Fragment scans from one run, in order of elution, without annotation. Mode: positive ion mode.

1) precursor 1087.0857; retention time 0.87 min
mz | 120.0818 | 166.0849 | 188.0672 | 227.0893 | 350.1188 | 533.3028 | 736.1576 | 922.0065 | 922.6111 | 923.0043 | 923.9821 | 924.0323
Abund | 113 | 428 | 50 | 67 | 87 | 78 | 76 | 1000 | 63 | 198 | 47 | 99

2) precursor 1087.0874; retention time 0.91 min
mz | 120.0826 | 166.0866 | 167.0920 | 188.0628 | 188.0923 | 204.0458 | 205.0949 | 226.0154 | 227.0758 | 353.1523 | 695.2701 | 922.0070 | 923.0118 | 924.0149 | 925.0280
Abund | 69 | 103 | 106 | 52 | 57 | 72 | 66 | 69 | 61 | 46 | 71 | 1000 | 170 | 111 | 48

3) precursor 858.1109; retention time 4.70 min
mz | 86.0952 | 169.1254 | 173.1223 | 197.1377 | 201.1230 | 226.1227 | 234.1929 | 245.1123 | 246.1121 | 259.1277 | 342.1818 | 344.1732 | 360.1928 | 361.1929 | 369.1670 | 373.2034 | 424.0443 | 438.2016 | 460.2529 | 462.7940 | 486.2588 | 492.7903 | 583.3153 | 625.3663 | 626.1520 | 636.3479 | 668.5621 | 680.3329 | 731.7252 | 736.1413 | 771.4738 | 782.4230 | 783.0682 | 788.7470 | 827.4310 | 829.3253
Abund | 162 | 175 | 180 | 177 | 279 | 147 | 142 | 1000 | 185 | 242 | 212 | 214 | 396 | 204 | 137 | 162 | 155 | 152 | 177 | 152 | 172 | 137 | 257 | 194 | 142 | 157 | 142 | 160 | 147 | 147 | 175 | 160 | 187 | 155 | 150 | 147

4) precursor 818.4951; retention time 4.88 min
mz | 57.9270 | 153.0979 | 156.0861 | 185.8403 | 211.1456 | 249.2024 | 342.2303 | 344.1816 | 345.1787 | 351.1469 | 360.1947 | 376.2209 | 454.7179 | 473.2748 | 474.2768 | 475.2813 | 478.2013 | 528.2663 | 539.2747 | 558.3024 | 570.0881 | 573.3155 | 584.3203 | 621.8676 | 622.8793 | 636.8388 | 668.4402 | 680.0648 | 693.3328 | 727.2864 | 739.6475 | 751.4375 | 755.7974 | 763.9514 | 814.6795 | 815.2357
Abund | 53 | 61 | 66 | 56 | 148 | 53 | 74 | 86 | 58 | 53 | 100 | 76 | 52 | 1000 | 349 | 71 | 53 | 53 | 53 | 57 | 55 | 53 | 52 | 55 | 69 | 70 | 62 | 52 | 52 | 63 | 56 | 81 | 88 | 53 | 58 | 58

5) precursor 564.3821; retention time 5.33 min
mz | 71.0065 | 113.0025 | 117.0791 | 151.0364 | 167.0204 | 173.1360 | 174.1471 | 190.1580 | 207.0731 | 214.9446 | 217.1038 | 222.0763 | 233.1908 | 246.0775 | 257.8180 | 284.8275 | 295.9621 | 323.0207 | 325.8351 | 350.1125 | 351.2926 | 352.9003 | 369.0648 | 377.1205 | 379.1036 | 386.9781 | 408.0100 | 409.1874 | 412.0555 | 418.0169 | 451.1392 | 462.2867 | 481.1843 | 531.2039 | 540.7444 | 564.3776
Abund | 333 | 397 | 449 | 410 | 365 | 353 | 346 | 314 | 346 | 359 | 340 | 327 | 353 | 391 | 404 | 346 | 378 | 327 | 301 | 372 | 353 | 327 | 308 | 333 | 333 | 308 | 378 | 372 | 423 | 359 | 340 | 416 | 333 | 320 | 301 | 1000

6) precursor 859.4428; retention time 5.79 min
mz | 129.1044 | 146.0645 | 164.9252 | 188.0731 | 206.0841 | 207.1042 | 222.7993 | 228.1784 | 248.1127 | 311.1655 | 316.1790 | 330.1909 | 333.1906 | 334.1938 | 359.1902 | 432.2549 | 469.1758 | 474.1633 | 475.1799 | 476.1340 | 541.2335 | 587.2499 | 588.2501 | 588.3007 | 589.3527 | 660.3741 | 661.4017 | 694.0131 | 700.3380 | 701.3439 | 701.4199 | 717.3840 | 718.4028 | 744.9919 | 752.1016 | 852.3887
Abund | 108 | 117 | 141 | 179 | 108 | 101 | 114 | 110 | 181 | 110 | 101 | 101 | 1000 | 218 | 99 | 282 | 134 | 328 | 101 | 103 | 115 | 498 | 196 | 108 | 121 | 159 | 106 | 112 | 103 | 103 | 106 | 150 | 167 | 126 | 115 | 103

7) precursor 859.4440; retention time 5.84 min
mz | 88.1176 | 160.0950 | 205.0970 | 231.0809 | 333.1908 | 334.1927 | 335.1907 | 359.1329 | 362.9521 | 385.1951 | 416.2456 | 429.7826 | 446.1567 | 453.1859 | 453.2728 | 457.1363 | 474.1642 | 476.1682 | 483.3483 | 514.3041 | 545.3337 | 546.9271 | 550.9933 | 559.2515 | 570.2153 | 583.3107 | 587.2509 | 587.2968 | 643.3761 | 660.3508 | 662.3676 | 695.8937 | 700.3397 | 703.0493 | 813.3793 | 815.4727
Abund | 104 | 87 | 336 | 84 | 1000 | 125 | 91 | 142 | 85 | 99 | 84 | 100 | 82 | 82 | 93 | 103 | 116 | 90 | 82 | 90 | 82 | 88 | 81 | 97 | 87 | 88 | 196 | 85 | 82 | 106 | 106 | 91 | 170 | 102 | 93 | 85

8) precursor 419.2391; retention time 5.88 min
mz | 102.0958 | 109.1017 | 113.0805 | 130.0660 | 140.0681 | 142.9436 | 149.0249 | 154.9456 | 162.0833 | 174.0156 | 177.0894 | 191.0688 | 195.1962 | 209.1317 | 216.9713 | 219.1732 | 245.0054 | 252.0977 | 254.2581 | 259.1054 | 263.0111 | 279.9699 | 285.9496 | 295.1207 | 300.0245 | 300.1898 | 302.9481 | 307.1219 | 312.0286 | 320.1289 | 336.0031 | 347.7241 | 348.3545 | 359.2428 | 417.2378 | 419.2410
Abund | 139 | 101 | 108 | 91 | 91 | 74 | 105 | 89 | 133 | 87 | 124 | 82 | 84 | 103 | 135 | 74 | 125 | 65 | 76 | 103 | 108 | 99 | 105 | 95 | 84 | 116 | 103 | 67 | 95 | 89 | 87 | 86 | 67 | 108 | 108 | 1000

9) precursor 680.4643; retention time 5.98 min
mz | 72.0572 | 159.0605 | 170.1483 | 214.0299 | 231.0943 | 234.8385 | 248.9386 | 263.1369 | 294.1721 | 301.2032 | 333.9619 | 342.2079 | 353.6693 | 361.0460 | 361.1896 | 375.0687 | 381.7082 | 387.2511 | 391.0117 | 392.1289 | 402.8017 | 405.1391 | 423.7583 | 428.2758 | 440.9779 | 441.2243 | 489.0381 | 523.1285 | 552.2916 | 563.2117 | 567.8351 | 569.4089 | 580.0699 | 659.0925 | 677.4020 | 680.4661
Abund | 251 | 268 | 301 | 284 | 284 | 262 | 279 | 279 | 268 | 268 | 262 | 251 | 344 | 268 | 268 | 355 | 284 | 355 | 257 | 268 | 301 | 312 | 328 | 284 | 273 | 322 | 383 | 257 | 344 | 273 | 257 | 295 | 262 | 273 | 262 | 1000

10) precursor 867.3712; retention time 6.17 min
mz | 149.1560 | 169.0172 | 249.1333 | 264.7842 | 292.3612 | 301.1241 | 319.8091 | 327.9588 | 330.9356 | 333.0944 | 333.4065 | 337.2288 | 354.4326 | 360.0498 | 365.1487 | 396.8317 | 422.6789 | 437.1869 | 438.1982 | 439.2059 | 451.1892 | 453.1083 | 453.1679 | 453.3030 | 454.1710 | 454.2355 | 454.7207 | 455.1163 | 455.1693 | 456.1716 | 457.1699 | 457.7367 | 532.7483 | 568.9208 | 635.9209 | 788.0340
Abund | 15 | 13 | 11 | 16 | 15 | 11 | 13 | 11 | 13 | 12 | 11 | 11 | 11 | 14 | 12 | 12 | 13 | 47 | 11 | 12 | 11 | 13 | 1000 | 13 | 261 | 12 | 18 | 12 | 117 | 58 | 13 | 15 | 11 | 11 | 11 | 14

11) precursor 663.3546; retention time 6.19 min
mz | 113.0951 | 130.9993 | 135.0922 | 198.1091 | 200.1344 | 209.1113 | 243.1479 | 244.8962 | 247.1319 | 268.9046 | 272.2104 | 287.1529 | 297.0599 | 300.2583 | 300.2962 | 301.2611 | 305.0898 | 331.2098 | 340.1693 | 347.0830 | 391.1764 | 425.9992 | 430.4214 | 435.0778 | 437.1912 | 437.2272 | 457.7443 | 494.2581 | 495.2823 | 501.2961 | 523.4872 | 526.6394 | 585.3286 | 600.5863 | 660.0720 | 663.3531
Abund | 83 | 70 | 70 | 59 | 79 | 89 | 107 | 65 | 65 | 85 | 62 | 64 | 62 | 94 | 70 | 60 | 66 | 70 | 96 | 64 | 72 | 77 | 72 | 94 | 337 | 99 | 85 | 79 | 65 | 65 | 61 | 68 | 73 | 102 | 60 | 1000

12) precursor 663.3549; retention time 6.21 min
mz | 95.0837 | 128.0403 | 133.0804 | 140.1480 | 153.0411 | 159.1006 | 164.9200 | 173.1277 | 193.0800 | 218.9202 | 249.1174 | 281.8687 | 285.9552 | 300.2646 | 347.0867 | 347.2608 | 351.3104 | 365.1092 | 422.0331 | 428.9260 | 437.1929 | 438.2728 | 438.5267 | 439.2026 | 452.1479 | 471.2446 | 513.2634 | 519.5155 | 552.3616 | 571.1938 | 575.0535 | 576.5561 | 608.3776 | 629.2754 | 651.9973 | 663.3554
Abund | 60 | 51 | 48 | 76 | 61 | 65 | 60 | 54 | 61 | 65 | 57 | 65 | 65 | 74 | 51 | 52 | 48 | 101 | 67 | 63 | 190 | 54 | 54 | 53 | 61 | 76 | 70 | 60 | 67 | 51 | 51 | 87 | 55 | 60 | 59 | 1000

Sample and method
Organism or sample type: Staphylococcus aureus
MS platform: maXis
Preparation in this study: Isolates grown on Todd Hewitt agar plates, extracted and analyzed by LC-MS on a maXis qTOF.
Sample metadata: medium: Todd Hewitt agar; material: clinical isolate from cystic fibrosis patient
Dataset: CF Strains Todd Hewitt Agar
Tags: Cystic fibrosis, bacterial isolates
